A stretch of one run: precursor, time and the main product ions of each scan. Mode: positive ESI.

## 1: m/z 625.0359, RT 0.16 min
mz	int
269.9366	2
289.9415	2
331.9515	3
393.9693	4
413.9759	4
415.9713	3
455.9862	4
475.9918	4
477.9889	9
540.0043	16
541.0060	6
558.0134	8
622.0278	100
623.0309	39

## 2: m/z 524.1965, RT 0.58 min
mz	int
95.0498	3
119.0492	5
119.0690	4
120.0536	2
121.0653	2
123.0432	13
127.0433	2
136.0752	82
136.1069	2
137.0797	8
138.0806	2
147.0436	15
149.0249	4
165.0541	100
166.0580	13
168.0635	2
182.0809	89
183.0835	11
185.1223	2
290.0818	2

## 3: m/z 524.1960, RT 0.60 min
mz	int
84.0517	2
91.0572	2
119.0487	13
123.0440	16
124.0459	5
136.0758	67
137.0773	7
137.1074	2
138.0836	2
147.0445	14
149.0229	5
165.0545	90
166.0566	14
182.0809	100
183.0847	15
184.1041	3
302.1136	2

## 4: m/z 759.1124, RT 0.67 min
mz	int
121.0647	38
122.0678	4
138.0901	17
139.0941	3
182.0816	2
540.0009	4
622.0284	100
623.0304	15
624.0302	2

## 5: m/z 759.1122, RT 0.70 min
mz	int
121.0647	38
122.0675	3
138.0907	18
540.0038	6
622.0283	100
623.0301	17
624.0340	3

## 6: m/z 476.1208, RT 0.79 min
mz	int
84.0480	6
86.0633	5
102.0525	5
111.0429	5
123.0445	9
130.0511	6
135.0431	7
136.0627	13
137.0626	3
139.0366	15
140.0137	5
145.0283	6
147.0771	4
157.0555	4
163.0383	100
163.1000	3
164.0410	19
165.1991	4
177.0373	4
181.0598	4
199.0714	7
209.0229	4
231.0428	8
240.1437	3
243.0405	4
276.0849	5
286.9805	4
307.0716	3
313.0937	5
326.0820	3
330.0591	8
332.0840	4
337.0900	5
339.0846	4
355.0771	6
409.0698	4

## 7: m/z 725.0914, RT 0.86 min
mz	int
47.0616	2
86.0581	3
87.0461	13
89.0437	3
104.0708	49
105.0728	3
106.0745	4
112.0522	3
113.0499	2
125.9922	3
130.0506	3
163.0535	3
181.0517	4
231.0373	2
246.9140	3
327.0305	2
340.1508	4
353.9479	2
355.0841	6
362.0031	3
377.9301	3
377.9649	3
418.0317	4
421.0641	3
477.9818	3
524.0876	3
534.0164	2
538.1136	3
539.9939	5
558.0081	5
622.0284	100
623.0284	16
624.1600	3
626.3825	2
640.3786	3
651.1116	3

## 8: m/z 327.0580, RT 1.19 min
mz	int
95.0285	9
97.0300	5
99.0479	9
102.9443	9
110.0136	6
110.0345	10
112.0498	48
112.0859	10
113.0549	13
119.0340	8
136.0619	100
137.0609	12
150.0800	6
156.0825	6
157.0975	6
163.0416	5
166.0897	5
170.9707	5
184.0526	5
184.9844	6
194.0744	10
198.0473	8
201.1118	5
204.1204	8
206.0081	6
207.1255	5
208.8891	5
218.1481	5
234.8368	5
250.0861	5
250.1427	5
254.1493	6
274.1820	5
281.0463	5
285.2754	8
318.0394	5

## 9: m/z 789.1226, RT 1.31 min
mz	int
119.0481	2
151.0750	77
152.0782	8
168.1019	24
169.1035	5
540.0073	2
622.0276	100
623.0323	14
624.0312	3

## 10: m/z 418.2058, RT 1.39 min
mz	int
82.0692	3
87.0808	3
102.0464	3
103.0565	6
104.0588	3
107.0571	2
120.0804	100
121.0822	12
122.0135	3
131.0471	8
136.0616	2
146.0251	2
149.0294	3
149.0592	6
149.1047	3
149.1265	2
151.0802	3
152.0128	2
164.0510	2
164.0765	2
165.0176	2
166.0856	61
166.1895	2
167.0909	5
191.0393	3
200.1470	2
204.0319	2
221.9913	2
222.0396	2
226.0446	2
228.1270	3
229.1191	2
236.1242	2
240.0543	5
255.1422	2
331.9534	2

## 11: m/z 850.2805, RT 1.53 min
mz	int
135.0328	2
152.0563	100
152.1282	2
153.0585	12
278.0443	2
284.0977	40
285.1019	6
286.1036	4
286.8661	2
338.0384	2
445.1131	2
484.1973	2
680.4863	2

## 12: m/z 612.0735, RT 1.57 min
mz	int
94.0448	10
95.0230	15
112.0504	100
113.0494	10
129.1046	11
152.0549	15
157.0676	11
162.0614	19
163.0670	21
166.0589	11
171.0308	9
176.9949	13
178.0591	34
185.1033	15
190.0599	11
191.0449	9
193.0840	9
208.0819	12
253.0442	11
288.0373	38
289.0216	23
303.0923	10
306.0491	44
308.0543	11
331.2475	11
333.1211	9
350.0349	10
359.0378	9
368.0029	29
386.0169	41
387.0139	30
390.8763	10
424.9428	11
456.0569	10
521.1061	10
612.0724	25

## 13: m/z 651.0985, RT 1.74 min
mz	int
93.0486	6
135.0246	6
136.0640	8
152.0559	100
153.0368	6
153.0652	15
163.0365	5
176.9946	34
177.0343	5
177.9991	8
179.0374	10
193.0121	6
195.0038	9
202.0970	6
227.0831	5
228.0850	7
243.0240	8
260.9907	6
274.9769	7
295.0223	5
340.9791	6
341.9795	7
346.0498	12
353.0919	6
362.4412	8
386.0286	6
390.0197	5
398.8651	5
402.0443	5
416.9795	5
420.0506	9
540.0556	41
558.0138	8
622.0320	30
623.0317	11
642.9071	5

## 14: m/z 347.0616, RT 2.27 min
mz	int
97.0275	22
109.0533	14
110.0366	12
112.0522	9
112.0754	12
119.0390	12
135.0321	31
136.0613	100
136.9352	9
137.0673	19
138.1127	9
144.9556	9
145.0250	9
148.0577	13
152.0562	84
153.0424	9
153.0489	15
153.8102	9
154.0668	10
158.0184	10
169.0994	9
169.1349	17
170.0982	9
183.1096	10
184.0336	9
185.0898	11
187.1133	9
219.0006	9
219.0329	9
226.9664	8
237.0326	10
247.1860	8
284.0040	11
284.0274	9
299.0593	11
331.0703	12

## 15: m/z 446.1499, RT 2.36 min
mz	int
110.0345	8
120.0405	8
121.0294	11
127.0860	11
129.0616	9
130.0499	8
130.9638	11
134.0514	16
135.0290	15
136.0315	13
139.0607	7
143.1133	8
147.0771	11
152.0566	100
153.0160	8
153.0525	15
154.0500	27
155.1224	12
157.0586	10
163.0340	9
177.0000	8
181.0330	10
182.0479	10
220.0606	27
221.0710	9
226.9933	8
236.1151	8
245.0017	8
249.1562	7
266.0632	19
276.9876	7
283.0937	46
300.0357	8
300.2088	9
394.0984	11
444.3015	8

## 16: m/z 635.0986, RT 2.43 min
mz	int
112.0481	19
113.0478	14
119.0361	13
136.0615	90
147.1156	10
160.0066	11
163.0365	10
164.0459	12
165.0049	11
167.9835	8
176.9941	23
193.0535	10
226.0818	20
238.9589	9
242.9682	9
265.1217	13
274.9837	11
296.0443	9
308.0869	8
312.0492	100
313.0498	19
314.0584	24
315.0429	8
315.1700	8
321.9339	8
328.8056	11
330.0604	32
336.9496	8
348.1587	9
377.9688	9
467.3828	9
506.0522	11
520.4480	10
522.5640	9
524.0566	77
525.0551	24

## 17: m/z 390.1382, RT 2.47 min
mz	int
84.0753	3
86.1020	3
102.9644	3
107.0464	3
111.0467	10
112.0498	5
126.9694	3
129.0684	3
135.0432	8
137.0630	3
139.0381	6
141.0490	3
142.0354	3
142.1302	5
145.0291	13
146.0324	3
147.1108	3
148.0553	4
149.0234	6
150.0239	3
150.0677	3
154.0840	3
155.1174	4
157.0326	4
158.0933	3
163.0390	100
164.0440	13
165.0445	3
181.0419	3
182.9697	3
184.9572	3
199.9854	4
272.8862	3
276.1675	4
277.8817	3
355.0748	3

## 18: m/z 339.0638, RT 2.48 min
mz	int
97.0304	14
101.9600	3
113.0647	3
119.0349	15
120.0840	4
121.0796	3
130.0483	4
136.0612	100
137.0664	12
138.0495	3
145.0608	4
151.0753	3
154.9416	3
157.0251	3
162.1010	4
163.0390	3
164.0765	6
173.1274	4
186.0404	3
186.0838	3
193.1115	4
198.0191	3
198.9800	3
199.0990	3
209.1276	4
216.9924	3
225.0174	4
230.0078	3
260.9135	3
266.0257	3
296.1230	3
296.7015	3
297.0786	3
299.0144	4
312.0502	3
329.2023	3

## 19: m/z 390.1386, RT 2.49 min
mz	int
83.0448	2
96.9417	4
111.0441	2
112.1111	3
117.0332	5
121.0227	2
135.0421	16
136.0599	5
137.0180	3
139.0381	8
145.0296	3
148.0746	2
149.0203	4
152.1109	2
163.0384	100
164.0421	20
165.0528	3
167.0474	2
178.0596	4
180.0578	3
181.0538	3
183.0046	3
189.0848	2
191.1052	2
216.0649	2
234.9083	4
237.0815	2
250.8821	2
254.8977	2
259.1469	2
283.1533	2
288.8326	4
291.9396	3
313.0791	3
315.0464	3
342.0125	2

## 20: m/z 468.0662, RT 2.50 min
mz	int
97.0279	11
100.9427	16
106.9774	12
112.0510	100
113.0481	16
114.0585	17
118.0835	9
130.0846	8
133.0540	8
136.0603	7
140.0636	8
148.0576	13
152.0618	7
162.0605	8
163.0420	13
172.0408	9
176.9867	7
179.9964	8
188.0991	9
195.1144	8
202.0744	8
205.0417	10
252.9776	13
269.0405	8
281.9702	8
298.9300	9
330.0362	7
331.2148	7
335.1745	7
336.9751	7
347.0354	9
357.2453	8
358.0295	10
360.0150	8
371.0733	7
463.2652	9

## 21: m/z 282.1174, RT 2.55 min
mz	int
86.0993	15
95.0482	12
96.0823	10
97.0299	9
98.0687	11
99.0399	7
110.0338	15
110.0741	13
111.0462	10
112.0732	8
112.0921	7
114.0733	14
114.9519	8
119.0348	14
120.0772	12
123.0546	10
129.0503	8
135.1262	13
136.0152	11
136.0616	100
136.0953	19
137.0580	20
139.0378	31
142.9421	8
144.9531	10
152.0600	22
157.9883	9
167.0351	19
168.0231	17
177.1031	9
183.0961	7
186.1245	11
220.0610	9
229.0589	8
236.0878	9
257.1949	8

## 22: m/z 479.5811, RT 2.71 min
mz	int
97.0514	14
112.0504	65
115.1185	6
121.0315	10
125.0210	6
126.0637	7
127.0367	9
128.0449	11
134.0629	8
136.0292	7
136.0607	100
139.0471	6
145.0465	6
150.0775	7
163.0376	10
163.0797	9
169.0625	11
175.1242	6
177.0529	9
186.0730	7
190.0633	7
193.0537	8
199.0614	9
211.0326	9
226.1134	6
227.0173	6
231.1069	7
252.9714	6
306.0501	27
307.9195	6
311.9239	6
320.1135	7
329.1483	10
348.0729	7
362.0250	7
384.0594	11

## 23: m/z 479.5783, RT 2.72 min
mz	int
95.0269	5
96.0258	6
97.0275	27
110.0720	6
112.0521	36
117.0271	7
127.0423	6
136.0615	100
136.0886	9
145.0465	5
151.0876	6
152.0627	7
163.0035	5
163.0441	6
164.9819	6
189.0958	6
191.0448	5
193.0446	7
194.0162	5
208.0723	9
214.0676	5
223.1631	5
233.0804	5
250.0875	8
263.9834	6
285.2014	5
287.0411	5
306.0479	11
307.0504	5
314.9618	5
318.9016	5
348.0702	6
349.0757	6
357.8641	5
374.1131	5
455.1995	5

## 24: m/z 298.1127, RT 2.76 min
mz	int
81.0690	8
92.0559	5
110.0345	6
110.0679	7
112.0922	4
113.0690	4
119.0188	5
122.0663	5
124.9877	5
130.0523	14
132.0515	4
135.0273	4
143.0896	6
144.9101	6
149.0461	20
150.0465	8
152.9877	5
163.0391	4
164.0435	5
166.0719	100
167.0715	5
168.2182	5
179.0614	5
181.0357	4
185.0357	5
190.0458	4
196.0015	5
198.0892	5
201.0198	6
203.1387	4
205.9510	6
208.1168	4
210.9027	4
229.0049	5
260.2076	4
262.1646	4

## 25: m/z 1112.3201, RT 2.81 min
mz	int
167.0336	100
179.0435	12
180.0452	11
189.0349	20
209.0433	11
211.0254	9
216.0650	12
222.0891	11
233.0657	9
261.0723	12
269.0862	9
290.0796	12
308.0921	35
309.1021	11
310.1049	11
311.0802	14
313.0897	14
315.0787	11
317.0653	12
327.0054	11
329.0811	20
331.1063	14
335.0756	20
336.0909	14
436.1341	11
444.1070	21
445.1068	10
454.1491	29
470.1425	14
471.1474	12
490.1392	10
497.1345	20
616.2147	10
804.2144	9
894.8932	12
967.2878	11

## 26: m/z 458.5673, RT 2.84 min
mz	int
94.0389	12
95.0255	13
112.0507	44
113.0500	13
122.0751	9
147.0514	9
147.0780	14
155.0754	10
167.0366	8
172.9706	12
176.9981	10
178.0623	9
182.0162	8
190.0595	11
193.0481	10
198.0417	8
199.0727	14
206.0698	10
224.0879	8
224.1177	8
226.0901	9
228.9748	10
229.9688	10
242.0986	100
250.0547	10
253.1581	8
288.0326	18
294.8141	9
300.9017	10
306.0508	12
309.0336	8
341.2294	8
347.9178	10
352.9724	8
368.0029	10
386.0107	20

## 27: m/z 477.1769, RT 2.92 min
mz	int
86.0947	8
112.0501	7
114.0034	7
120.0667	6
136.0664	8
155.9896	8
159.0424	7
160.0093	7
163.0417	10
164.0384	6
167.0366	7
189.0385	9
200.0591	12
202.0406	10
211.1685	9
218.0658	15
220.1114	7
227.9530	8
236.0872	9
237.0878	7
239.0346	9
258.0693	100
259.0708	10
260.0781	12
276.0750	99
276.7859	7
277.1566	8
278.0696	10
294.0839	23
294.1114	6
312.0857	7
342.2961	6
347.1135	20
462.2092	8
469.7978	8
477.1758	23

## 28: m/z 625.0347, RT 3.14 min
mz	int
331.9536	2
351.9581	2
393.9693	5
413.9761	3
415.9726	3
455.9870	3
475.9923	4
477.9876	8
478.9864	2
540.0052	17
541.0034	5
558.0142	7
622.0281	100
623.0306	39

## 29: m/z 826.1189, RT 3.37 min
mz	int
188.0698	38
189.0747	7
205.0964	17
206.0984	4
622.0288	100
623.0309	16
624.0356	4

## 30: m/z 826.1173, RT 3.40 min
mz	int
146.0601	3
188.0705	42
189.0733	6
205.0966	18
206.1001	2
622.0286	100
623.0309	16
624.0320	3

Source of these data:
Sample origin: Solanum tuberosum
Acquired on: maXis Impact
Method: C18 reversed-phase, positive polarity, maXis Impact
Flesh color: Purple
Strain: All Blue
Treatment: Microwaved
Material: potato tuber
Data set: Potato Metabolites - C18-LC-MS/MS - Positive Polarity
